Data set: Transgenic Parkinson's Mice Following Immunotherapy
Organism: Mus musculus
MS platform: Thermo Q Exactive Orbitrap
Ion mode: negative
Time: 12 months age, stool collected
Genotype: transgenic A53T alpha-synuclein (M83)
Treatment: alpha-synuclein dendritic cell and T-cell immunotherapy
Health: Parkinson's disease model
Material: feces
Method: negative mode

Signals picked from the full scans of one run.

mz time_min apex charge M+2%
675.799 0.02 2.1e5 - -
234.761 0.04 7.6e4 - -
230.766 0.05 7.0e4 - -
310.780 0.06 1.9e5 - -
308.782 0.06 1.1e5 - -
232.763 0.06 1.0e5 - -
312.777 0.06 9.0e4 - -
301.814 0.06 7.6e4 - -
214.879 0.07 2.7e5 - -
460.882 0.07 1.1e5 - -
510.830 0.07 8.9e4 - -
444.838 0.08 1.5e5 1 -
610.810 0.08 1.4e5 - -
554.871 0.08 9.2e4 - -
288.900 0.08 3.4e6 1 46
210.884 0.08 1.8e6 1 81
607.811 0.08 3.4e5 - -
258.915 0.08 2.0e5 - -
463.880 0.08 1.5e5 1 -
274.960 0.08 1.4e5 - -
222.961 0.08 1.2e5 - -
394.863 0.08 1.2e5 - -
404.845 0.08 1.1e5 - -
361.872 0.08 9.3e4 - -
608.808 0.09 2.9e6 - -
540.820 0.09 2.1e6 1 4
316.948 0.09 1.1e6 1 -
314.952 0.09 8.1e5 1 -
342.947 0.09 5.2e5 - -
532.788 0.09 2.3e5 1 -
464.801 0.09 9.8e4 - -
336.858 0.09 9.2e4 - -
512.825 0.09 7.1e5 1 3
539.823 0.09 2.1e5 - -
578.817 0.09 1.6e5 - -
246.965 0.09 1.3e5 - -
282.913 0.09 1.3e5 - -
248.887 0.09 9.0e4 - -
470.837 0.09 8.3e4 - -
326.903 0.10 1.7e6 1 1
462.877 0.10 1.5e6 - -
580.813 0.10 1.2e6 - -
472.833 0.10 6.1e5 1 -
538.825 0.10 2.7e5 - -
324.907 0.10 1.1e5 - -
461.881 0.10 8.3e4 - -
530.793 0.11 7.7e5 - -
609.810 0.11 4.4e5 - -
462.804 0.11 2.9e5 1 -
606.812 0.11 3.7e5 - -
343.893 0.12 8.3e5 - -
394.869 0.12 9.6e4 - -
581.815 0.12 1.6e5 - -
489.870 0.14 7.6e4 - -
678.797 0.19 7.7e4 - -
812.770 0.20 2.3e5 - -
394.917 0.20 1.1e5 - -
404.881 0.20 4.1e5 - -
744.783 0.20 1.9e5 - -
677.797 0.21 2.5e5 - -
598.852 0.21 7.2e5 1 -
300.902 0.21 2.9e5 - -
530.897 0.21 1.1e5 - -
880.757 0.22 2.7e5 - -
676.795 0.23 1.5e6 - -
874.741 0.23 8.3e4 - -
406.880 0.23 2.6e5 - -
674.800 0.24 2.1e5 - -
405.883 0.24 7.5e4 - -
528.870 0.24 1.3e6 - -
530.831 0.24 9.9e4 - -
402.884 0.25 6.8e5 - -
734.827 0.25 5.2e5 1 5
948.744 0.25 1.8e5 - -
938.789 0.25 1.4e5 1 -
674.834 0.25 1.1e5 - -
864.785 0.25 1.0e5 - -
546.838 0.25 9.6e4 - -
802.814 0.26 1.5e6 1 5
796.798 0.26 3.5e5 1 -
792.859 0.26 1.3e5 - -
682.814 0.26 1.2e5 - -
800.820 0.26 1.1e5 1 -
666.840 0.26 4.1e6 1 4
520.910 0.26 1.6e6 1 -
656.885 0.26 4.2e5 1 -
786.842 0.26 3.4e5 1 -
664.844 0.26 2.8e5 - -
479.868 0.26 2.8e5 1 -
728.810 0.26 1.8e5 - -
932.773 0.26 1.5e5 1 -
922.817 0.26 8.0e4 - -
530.865 0.27 2.1e7 1 -
394.890 0.27 1.8e7 1 -
392.895 0.27 1.2e6 - -
660.823 0.27 7.1e5 1 -
650.867 0.27 6.8e5 1 3
592.835 0.27 2.3e5 - -
598.779 0.28 1.5e6 1 35
514.892 0.28 1.4e6 1 2
588.824 0.28 9.8e5 1 31
498.915 0.28 4.5e5 1 14
724.799 0.28 3.0e5 1 31
502.797 0.28 1.9e5 - -
596.784 0.28 1.8e5 1 -
734.756 0.28 9.7e4 - -
384.862 0.28 9.3e4 - -
248.849 0.28 7.6e4 - -
718.782 0.28 7.6e4 - -
316.874 0.28 1.0e7 1 32
452.849 0.28 4.2e6 1 32
520.763 0.28 2.0e6 1 63
460.917 0.28 8.1e5 1 -
314.879 0.28 6.6e5 - -
429.859 0.28 5.4e5 1 31
454.773 0.28 3.6e5 - -
450.854 0.28 2.5e5 1 -
518.767 0.28 2.5e5 1 -
524.757 0.28 2.1e5 - -
366.930 0.28 1.9e5 - -
582.807 0.28 1.8e5 - -
510.807 0.28 1.6e5 - -
374.833 0.28 1.6e5 - -
411.854 0.28 1.3e5 - -
222.886 0.28 1.3e5 - -
541.869 0.28 1.2e5 - -
375.924 0.28 1.1e5 - -
376.830 0.28 1.0e5 - -
518.914 0.28 9.2e4 - -
512.805 0.28 9.0e4 - -
361.872 0.28 8.9e4 1 -
504.793 0.28 8.5e4 - -
335.873 0.28 8.1e4 - -
333.877 0.28 8.1e4 - -
315.876 0.28 8.1e4 - -
238.858 0.29 5.2e6 1 64
351.843 0.29 3.3e6 1 62
442.747 0.29 1.7e6 1 87
265.877 0.29 1.3e6 - -
242.852 0.29 5.4e5 - -
290.949 0.29 5.1e5 - -
446.741 0.29 4.4e5 - -
267.874 0.29 4.0e5 - -
333.838 0.29 3.7e5 - -
366.728 0.29 3.2e5 - -
283.856 0.29 3.1e5 - -
355.837 0.29 3.0e5 - -
236.863 0.29 3.0e5 - -
335.835 0.29 2.8e5 - -
257.819 0.29 2.1e5 - -
349.848 0.29 2.0e5 - -
255.822 0.29 1.9e5 - -
285.853 0.29 1.9e5 - -
257.857 0.29 1.5e5 - -
469.766 0.29 1.1e5 - -
263.882 0.29 8.0e4 - -
259.816 0.29 7.4e4 - -
273.827 0.29 1.2e7 1 93
277.821 0.29 3.4e6 1 11
271.832 0.29 6.9e5 - -
292.896 0.29 1.3e5 - -
594.241 0.29 9.7e4 1 -
275.808 0.29 8.4e4 - -
405.894 0.29 7.3e4 - -
426.946 0.29 7.2e4 - -
300.846 0.29 7.1e4 - -
226.979 0.30 1.3e7 1 1
356.105 0.30 2.0e6 1 1
201.802 0.30 9.0e5 - -
222.830 0.30 2.0e5 - -
224.827 0.30 1.9e5 - -
214.880 0.30 1.7e5 - -
241.758 0.30 1.6e5 - -
243.755 0.30 1.0e5 - -
203.799 0.30 9.4e4 - -
239.760 0.30 9.1e4 - -
200.805 0.30 7.5e4 - -
514.285 0.31 1.6e5 1 -
251.078 0.31 1.3e5 - -
567.300 0.31 9.3e4 1 -
267.073 0.31 7.2e4 - -
487.237 0.31 2.9e5 - -
241.083 0.31 2.1e5 1 -
366.888 0.31 1.8e5 - -
368.885 0.31 1.8e5 - -
401.927 0.31 1.6e5 - -
287.088 0.31 1.3e5 - -
393.195 0.31 8.4e4 - -
207.837 0.31 7.8e4 - -
205.840 0.31 7.6e4 - -
334.076 0.32 2.7e5 - -
329.103 0.32 2.0e5 1 -
391.137 0.32 1.7e5 - -
485.222 0.32 1.5e5 1 -
399.083 0.32 1.2e5 - -
265.019 0.32 1.2e5 - -
357.055 0.32 1.2e5 - -
567.282 0.32 1.1e5 1 -
320.039 0.32 1.0e5 - -
341.060 0.32 9.9e4 - -
